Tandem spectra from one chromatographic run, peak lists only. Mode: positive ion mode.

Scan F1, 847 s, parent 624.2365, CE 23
104.9476 51
121.9435 48
221.0847 57
295.1034 100
317.1526 44
322.7238 48
369.1230 50
381.1007 48
394.4326 50
402.4364 44

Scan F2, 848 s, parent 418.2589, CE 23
55.7944 82
55.8169 95
58.7625 96
68.2653 100
72.7459 81
74.0504 84
83.8633 80
92.1826 88
116.2533 87
123.6087 96

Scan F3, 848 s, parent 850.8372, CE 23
144.9680 7
155.1429 8
223.2089 8
223.2486 8
227.7562 7
484.7251 7
551.5043 45
577.5176 100

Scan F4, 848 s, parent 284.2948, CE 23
284.2946 100

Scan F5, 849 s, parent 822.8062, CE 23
98.8531 58
108.8578 57
164.1462 56
202.0658 100
269.9158 56
407.4794 58
549.4883 89
577.5189 73
608.5015 67
817.5123 64

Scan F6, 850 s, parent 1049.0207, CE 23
133.9618 78
138.0811 79
209.1512 100
246.8257 82
733.3752 98
735.9345 87
904.2054 99
907.2779 85
937.6442 93

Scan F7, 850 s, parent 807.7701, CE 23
96.3256 96
106.3979 96
124.8189 87
396.6345 97
460.7189 100
648.4587 99

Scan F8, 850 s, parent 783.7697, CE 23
102.1279 100
119.0783 45
202.0887 99
212.8236 44
279.0493 43
294.9332 47
375.3593 45
487.6600 51
543.1316 47
716.5607 45

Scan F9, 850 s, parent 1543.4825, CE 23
202.0890 27
236.6764 15
352.2384 16
369.3511 100
370.3545 26
691.5767 15
1164.5712 17

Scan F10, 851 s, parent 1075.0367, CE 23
125.8886 84
169.0531 83
207.1082 78
246.7467 72
340.2798 72
349.8933 86
626.4467 100
797.9570 79

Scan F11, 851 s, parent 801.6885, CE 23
155.1051 45
202.0659 79
280.7510 49
658.1599 42
801.6984 100

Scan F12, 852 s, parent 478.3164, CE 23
73.9211 58
75.9362 57
92.9302 57
172.1439 54
184.8815 53
191.0150 54
202.0657 100
221.9033 52
242.8501 58
384.9040 57

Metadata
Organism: Homo sapiens
Instrument: Thermo Orbitrap Exploris 240
Preparation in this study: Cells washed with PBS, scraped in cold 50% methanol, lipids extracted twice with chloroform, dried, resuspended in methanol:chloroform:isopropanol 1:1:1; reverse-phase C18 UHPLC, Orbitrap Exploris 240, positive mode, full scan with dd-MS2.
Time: 72 hours post infection
Treatment: HCMV infection (TB40/E-GFP)
Strain: HFF-hTERT fibroblasts
Material: cultured fibroblast cells
Run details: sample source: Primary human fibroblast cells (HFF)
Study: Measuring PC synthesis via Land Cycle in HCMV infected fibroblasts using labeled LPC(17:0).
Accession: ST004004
